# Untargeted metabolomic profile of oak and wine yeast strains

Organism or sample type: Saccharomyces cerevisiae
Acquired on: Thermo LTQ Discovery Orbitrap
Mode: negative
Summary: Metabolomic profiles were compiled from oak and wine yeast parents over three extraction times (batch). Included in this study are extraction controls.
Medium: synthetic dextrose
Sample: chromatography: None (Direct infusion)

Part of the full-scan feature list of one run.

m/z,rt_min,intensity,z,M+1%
163.747,0.03,8.3e4,-,-
326.570,0.05,1.9e5,-,-
163.889,0.05,1.1e5,-,-
72.801,0.05,4.4e4,-,-
679.533,0.05,4.0e4,-,-
163.961,0.06,7.9e4,-,-
326.548,0.07,1.2e5,-,-
163.976,0.07,5.8e4,-,-
163.980,0.07,5.4e4,-,-
72.863,0.08,7.1e4,-,-
338.988,0.09,1.1e5,-,-
656.247,0.09,9.7e4,-,-
259.022,0.09,9.1e4,-,-
216.919,0.09,6.2e4,-,-
72.877,0.09,5.9e4,-,-
679.475,0.09,5.4e4,-,-
72.881,0.09,4.7e4,-,-
655.513,0.10,4.2e5,-,-
326.567,0.10,2.0e5,-,-
163.857,0.10,7.0e4,-,-
81.641,0.10,2.7e4,-,-
655.466,0.10,4.2e5,-,-
655.420,0.10,3.4e5,-,-
655.333,0.10,2.6e5,-,-
655.257,0.10,2.1e5,-,-
174.089,0.10,1.3e5,-,-
163.872,0.10,8.0e4,-,-
677.497,0.10,7.3e4,-,-
72.821,0.10,6.6e4,-,-
195.682,0.10,6.0e4,-,-
216.910,0.11,4.5e5,-,-
352.833,0.11,1.3e5,-,-
314.864,0.11,1.3e5,-,-
72.832,0.11,9.3e4,-,-
72.840,0.11,7.7e4,-,-
428.818,0.11,7.0e4,-,-
196.932,0.11,5.1e4,-,-
314.878,0.11,5.1e4,-,-
72.803,0.11,2.7e4,-,-
96.960,0.12,1.2e7,-,-
330.851,0.12,3.0e5,-,-
326.583,0.12,2.0e5,-,-
655.151,0.12,1.4e5,-,-
163.951,0.13,1.1e5,-,-
72.866,0.13,7.5e4,-,-
72.864,0.13,6.0e4,-,-
655.983,0.14,3.3e5,-,-
656.133,0.14,1.6e5,-,-
163.994,0.14,9.5e4,-,-
163.986,0.14,7.7e4,-,-
164.009,0.14,6.2e4,-,-
72.886,0.14,6.1e4,-,-
253.217,0.14,5.3e4,-,-
299.259,0.14,5.2e4,-,-
332.847,0.14,5.0e4,-,-
72.890,0.14,4.8e4,-,-
233.883,0.14,3.7e4,-,-
118.051,0.14,3.1e4,-,-
227.202,0.14,1.3e6,-,-
79.958,0.14,1.2e6,-,-
656.217,0.14,2.3e5,-,-
326.575,0.14,2.0e5,-,-
655.968,0.14,1.8e5,3,108
119.035,0.14,1.6e5,-,-
171.139,0.14,1.4e5,-,-
466.773,0.14,1.2e5,-,-
97.960,0.14,8.4e4,-,-
102.056,0.14,7.9e4,-,-
488.755,0.14,6.8e4,-,-
72.892,0.14,6.2e4,-,-
164.021,0.14,5.5e4,-,-
163.990,0.14,5.4e4,-,-
164.005,0.14,5.4e4,-,-
72.890,0.14,4.8e4,-,-
297.153,0.14,3.3e4,-,-
163.882,0.15,1.1e5,-,-
311.169,0.15,7.7e4,-,-
195.686,0.15,4.7e4,-,-
98.956,0.16,5.6e5,-,-
655.592,0.16,3.3e5,2,99
655.550,0.16,2.4e5,2,127
196.923,0.16,1.9e5,-,-
234.878,0.16,1.4e5,-,-
281.248,0.16,1.2e5,-,-
98.965,0.16,9.4e4,-,-
163.941,0.16,8.8e4,-,-
163.920,0.16,7.4e4,-,-
163.931,0.16,5.0e4,-,-
195.927,0.16,4.1e4,-,-
149.046,0.16,3.9e4,-,-
354.830,0.16,3.1e4,-,-
194.928,0.17,2.8e6,-,-
232.883,0.17,2.6e6,-,-
89.025,0.17,4.7e5,-,-
368.807,0.17,4.4e5,-,-
655.847,0.17,4.4e5,-,-
59.014,0.17,1.8e5,-,-
228.205,0.17,1.8e5,-,-
91.040,0.17,1.7e5,-,-
504.729,0.17,1.4e5,-,-
370.804,0.17,1.1e5,-,-
87.009,0.17,9.0e4,-,-
271.228,0.17,7.9e4,-,-
72.872,0.17,6.4e4,-,-
325.184,0.17,6.4e4,-,-
72.860,0.17,5.2e4,-,-
404.044,0.17,4.9e4,-,-
163.958,0.17,4.9e4,-,-
81.953,0.17,4.6e4,-,-
218.905,0.17,4.5e4,-,-
506.726,0.17,4.3e4,-,-
699.682,0.17,4.2e4,-,-
178.963,0.17,3.2e4,-,-
96.960,0.18,1.2e7,-,-
71.014,0.18,2.4e5,-,-
314.979,0.18,2.3e5,-,-
495.042,0.18,2.0e5,-,-
78.959,0.18,1.4e5,-,-
234.883,0.18,1.1e5,-,-
72.875,0.18,8.4e4,-,-
163.877,0.18,7.4e4,-,-
452.899,0.18,4.1e4,-,-
655.111,0.18,1.7e5,-,-
206.937,0.18,1.0e5,-,-
654.902,0.18,9.0e4,-,-
72.809,0.18,7.6e4,-,-
199.170,0.18,6.6e4,-,-
485.897,0.18,4.6e4,-,-
88.041,0.18,4.5e4,-,-
215.033,0.18,3.9e4,-,-
655.204,0.19,2.8e5,-,-
655.076,0.19,1.7e5,-,-
655.044,0.19,1.4e5,-,-
254.958,0.19,1.1e5,-,-
163.838,0.19,7.4e4,-,-
72.802,0.19,6.4e4,-,-
406.763,0.19,5.9e4,-,-
216.919,0.19,5.6e4,-,-
131.035,0.19,5.6e4,-,-
280.985,0.19,5.3e4,-,-
116.072,0.19,4.6e4,-,-
130.088,0.19,4.5e4,-,-
72.798,0.19,4.0e4,-,-
655.437,0.20,3.8e5,-,-
655.386,0.20,3.2e5,-,-
163.842,0.20,1.1e5,-,-
163.903,0.20,1.0e5,-,-
163.890,0.20,4.3e4,-,-
194.937,0.21,6.0e5,-,-
232.893,0.21,3.3e5,-,-
655.193,0.21,2.6e5,-,-
270.839,0.21,1.3e5,-,-
163.769,0.21,7.4e4,-,-
72.801,0.21,6.3e4,-,-
326.617,0.21,6.3e4,-,-
272.056,0.21,6.3e4,-,-
434.928,0.21,6.1e4,-,-
72.793,0.21,5.3e4,-,-
72.818,0.21,4.1e4,-,-
299.006,0.21,4.0e4,-,-
390.789,0.21,2.5e4,-,-
72.771,0.21,2.4e4,-,-
277.023,0.22,4.8e5,1,8
655.311,0.22,2.7e5,-,-
450.902,0.22,1.7e5,-,-
306.076,0.22,1.0e5,-,-
163.804,0.22,6.5e4,-,-
679.457,0.22,6.1e4,-,-
308.795,0.22,4.2e4,-,-
184.986,0.22,2.1e4,-,-
655.833,0.22,2.5e5,-,-
224.948,0.22,1.2e5,-,-
72.855,0.22,9.5e4,-,-
163.868,0.22,6.4e4,-,-
184.002,0.22,6.1e4,-,-
232.902,0.22,5.6e4,-,-
163.970,0.22,5.1e4,-,-
310.012,0.22,4.7e4,-,-
326.629,0.22,4.2e4,-,-
419.465,0.22,3.5e4,-,-
782.725,0.22,2.8e4,-,-
655.958,0.23,2.3e5,-,-
326.582,0.23,2.1e5,-,-
163.935,0.23,1.0e5,-,-
96.963,0.23,5.0e4,-,-
321.157,0.23,3.3e4,-,-
59.014,0.24,1.3e5,-,-
163.829,0.24,6.7e4,-,-
452.899,0.24,2.9e4,-,-
81.645,0.24,2.9e4,-,-
277.033,0.25,4.5e5,1,9
146.046,0.25,2.9e5,-,-
326.588,0.25,2.2e5,-,-
134.916,0.25,1.9e5,-,-
131.083,0.25,1.1e5,-,-
314.989,0.25,8.8e4,-,-
217.012,0.25,8.3e4,-,-
72.818,0.25,5.7e4,-,-
354.152,0.25,4.6e4,-,-
395.247,0.25,3.2e4,-,-
